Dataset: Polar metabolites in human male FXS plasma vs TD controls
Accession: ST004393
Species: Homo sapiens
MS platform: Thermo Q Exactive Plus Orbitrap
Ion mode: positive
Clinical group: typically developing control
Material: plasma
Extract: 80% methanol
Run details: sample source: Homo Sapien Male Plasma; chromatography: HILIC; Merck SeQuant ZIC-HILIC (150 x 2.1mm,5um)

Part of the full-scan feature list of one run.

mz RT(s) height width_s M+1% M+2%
120.091 859 5.7e4 32 - -
169.133 859 4.3e4 17 - -
89.060 861 6.1e4 96 - -
233.967 861 5.1e4 22 - -
100.051 861 4.5e4 29 - -
204.087 861 4.0e4 9 - -
122.086 861 3.7e4 13 - -
915.785 862 1.4e5 9 - -
101.060 862 4.8e4 17 - -
156.138 862 4.2e4 16 - -
959.381 864 1.5e5 28 - -
165.113 864 5.4e4 45 - -
141.121 864 4.3e4 16 - -
83.086 865 4.4e4 14 - -
180.087 865 4.2e4 14 - -
230.150 866 4.5e4 25 - -
105.106 868 6.8e4 22 - -
159.076 868 6.4e4 93 - -
324.216 868 5.4e4 9 - -
168.065 868 4.1e4 45 - -
959.271 871 1.1e5 9 - -
915.628 871 9.7e4 16 - -
863.393 871 4.3e4 13 - -
120.081 871 4.1e4 25 - -
739.862 872 1.1e5 9 - -
119.086 874 1.1e5 23 - -
959.214 874 8.7e4 14 - -
863.695 874 6.8e4 17 - -
129.055 874 5.8e4 177 - -
132.089 874 4.1e4 14 - -
966.551 875 1.3e5 25 - -
908.992 875 1.1e5 16 - -
869.896 875 5.7e4 19 - -
94.065 875 4.3e4 28 - -
133.079 877 6.0e4 41 - -
150.112 877 4.9e4 17 - -
101.060 877 4.4e4 12 - -
168.138 877 4.2e4 22 - -
220.133 877 4.1e4 13 - -
126.103 878 3.2e5 12 - -
204.086 878 4.9e4 19 - -
959.547 880 1.2e5 19 - -
915.787 880 9.1e4 14 - -
105.074 880 4.4e4 19 - -
165.102 880 3.9e4 10 - -
140.126 880 3.9e4 10 - -
966.662 881 1.4e5 7 - -
915.732 881 1.2e5 20 - -
89.073 881 5.6e4 127 - -
346.981 881 4.4e4 10 - -
908.835 882 6.3e4 13 - -
966.383 884 1.5e5 16 - -
908.889 884 1.3e5 6 - -
114.078 884 5.1e4 46 - -
182.092 884 4.1e4 17 - -
107.061 885 6.4e4 64 - -
126.103 887 3.0e5 13 - -
124.041 887 1.5e5 54 - -
909.097 887 8.7e4 32 - -
959.604 887 6.7e4 12 - -
165.113 887 4.1e4 16 - -
966.832 888 7.3e4 23 - -
278.903 888 4.1e4 39 - -
959.214 890 1.1e5 12 - -
139.106 890 5.7e4 133 - -
148.108 890 5.3e4 25 - -
127.050 890 4.5e4 39 - -
173.092 890 4.1e4 13 - -
959.491 891 1.3e5 52 - -
239.149 891 4.5e4 56 - -
197.008 891 3.8e4 22 - -
959.269 893 1.8e5 7 - -
100.051 893 5.8e4 30 - -
156.138 893 5.0e4 35 - -
105.074 893 4.9e4 9 - -
780.935 894 1.0e5 13 - -
780.993 894 6.5e4 12 - -
169.133 897 4.3e4 26 - -
112.112 897 4.2e4 23 - -
122.077 897 3.8e4 17 - -
966.721 898 9.6e4 13 - -
959.602 898 8.6e4 7 - -
119.060 898 6.1e4 143 - -
203.006 898 5.5e4 26 - -
915.838 900 9.2e4 19 - -
89.073 900 5.5e4 7 - -
230.150 900 5.3e4 12 - -
272.185 900 5.1e4 22 - -
119.085 901 9.4e4 6 - -
908.938 901 7.9e4 20 - -
331.044 903 3.3e5 14 - -
959.325 903 1.9e5 13 - -
966.606 903 1.3e5 28 - -
316.189 903 7.3e4 39 - -
118.091 903 7.0e4 58 - -
159.076 903 6.7e4 20 - -
222.112 903 6.7e4 99 - -
188.092 903 5.8e4 14 - -
144.102 903 5.7e4 114 - -
239.160 903 5.3e4 172 - -
250.176 903 5.1e4 45 - -
148.116 903 4.7e4 10 - -
324.216 903 4.3e4 16 - -
915.524 904 1.2e5 7 - -
230.140 904 4.4e4 13 - -
959.546 906 9.4e4 9 - -
142.106 906 4.9e4 39 - -
126.066 906 4.3e4 12 - -
966.385 907 9.7e4 20 - -
863.545 907 8.6e4 16 - -
739.889 907 7.1e4 23 - -
374.903 907 5.2e4 52 - -
140.126 907 4.8e4 17 - -
122.086 907 4.1e4 10 - -
165.102 909 5.1e4 30 - -
128.090 909 4.4e4 36 - -
192.138 909 4.3e4 68 - -
126.102 910 3.0e5 9 - -
915.734 910 1.5e5 9 - -
908.837 910 1.2e5 16 - -
118.090 910 6.0e4 12 - -
869.798 910 4.5e4 12 - -
966.329 911 1.2e5 17 - -
119.085 911 1.0e5 10 - -
105.106 911 7.4e4 29 - -
908.884 913 6.6e4 13 - -
156.042 913 4.9e4 6 - -
114.078 914 5.4e4 28 - -
95.086 916 4.6e4 32 - -
94.065 917 5.7e4 36 - -
133.101 917 4.1e4 14 - -
148.108 917 4.1e4 14 - -
168.113 922 5.0e4 10 - -
250.176 922 4.5e4 16 - -
375.013 922 4.3e4 10 - -
119.085 923 9.5e4 14 - -
118.083 923 5.8e4 12 - -
279.101 923 4.5e4 45 - -
101.116 923 4.0e4 7 - -
297.960 923 4.0e4 17 - -
127.039 924 7.7e4 77 - -
237.163 924 5.0e4 12 - -
126.103 926 2.9e5 36 - -
909.044 926 8.3e4 16 - -
123.060 926 4.5e4 26 - -
204.087 929 4.5e4 9 - -
136.076 930 4.9e4 22 - -
759.802 932 8.3e4 17 - -
118.090 932 6.2e4 39 - -
173.128 932 5.7e4 68 - -
168.065 932 4.6e4 17 - -
97.040 932 4.6e4 45 - -
297.960 933 5.3e4 19 - -
220.133 933 5.0e4 58 - -
148.108 933 3.5e4 17 - -
96.064 935 4.4e4 88 - -
141.121 936 4.5e4 22 - -
180.138 936 4.1e4 13 - -
128.107 936 3.7e4 13 - -
215.157 937 5.0e4 10 - -
331.044 937 4.4e4 7 - -
75.094 937 4.0e4 10 - -
310.114 939 4.7e4 20 - -
101.116 939 4.2e4 7 - -
272.185 940 5.4e4 10 - -
166.064 940 4.5e4 29 - -
87.044 940 4.3e4 20 - -
959.380 942 1.3e5 14 - -
908.992 942 6.1e4 17 - -
167.118 942 4.5e4 22 - -
966.495 943 1.3e5 46 - -
91.095 943 4.1e4 22 - -
966.382 945 1.1e5 17 - -
966.439 945 1.0e5 10 - -
136.076 945 5.1e4 16 - -
123.051 946 4.8e4 13 - -
119.086 948 1.2e5 22 - -
159.076 948 5.2e4 72 - -
908.888 949 8.8e4 26 - -
172.112 949 4.2e4 9 - -
140.082 951 5.2e4 32 - -
126.066 951 4.0e4 22 - -
959.436 952 7.6e4 14 - -
235.913 952 4.6e4 19 - -
151.061 952 3.9e4 9 - -
119.085 953 9.9e4 9 - -
909.098 953 5.2e4 14 - -
230.140 953 4.9e4 20 - -
168.113 953 4.4e4 22 - -
869.895 955 9.0e4 14 - -
150.091 955 3.6e4 13 - -
959.326 956 7.8e4 17 - -
89.073 958 5.8e4 61 - -
168.065 958 4.7e4 32 - -
166.064 958 4.0e4 7 - -
126.103 959 2.5e5 14 - -
233.914 959 6.5e4 36 - -
193.122 959 4.3e4 9 - -
959.492 961 8.0e4 9 - -
310.114 961 4.5e4 10 - -
331.044 961 3.9e4 14 - -
149.013 962 6.1e4 48 - -
165.102 962 4.6e4 28 - -
140.997 962 4.2e4 13 - -
198.124 962 4.2e4 10 - -
120.024 962 3.9e4 13 - -
172.169 962 3.5e4 20 - -
959.212 964 1.2e5 16 - -
119.085 964 1.1e5 10 - -
103.956 964 5.3e4 39 - -
231.181 964 4.8e4 13 - -
189.160 964 4.3e4 26 - -
167.118 964 4.2e4 23 - -
959.270 965 1.1e5 25 - -
230.150 965 5.0e4 20 - -
338.908 965 4.5e4 20 - -
915.733 966 8.1e4 29 - -
126.103 968 2.8e5 25 - -
119.086 969 1.1e5 12 - -
908.834 969 6.8e4 33 - -
97.040 971 5.1e4 28 - -
375.013 971 4.9e4 12 - -
909.151 971 4.9e4 9 - -
168.113 971 3.8e4 12 - -
173.092 972 4.5e4 13 - -
270.108 972 4.3e4 10 - -
172.112 975 4.4e4 13 - -
269.211 975 3.9e4 6 - -
147.068 977 5.4e4 7 - -
120.024 978 3.9e4 13 - -
150.091 979 4.4e4 9 - -
211.108 979 3.7e4 16 - -
158.117 981 4.2e4 6 - -
206.067 981 3.8e4 20 - -
165.113 982 3.6e4 7 - -
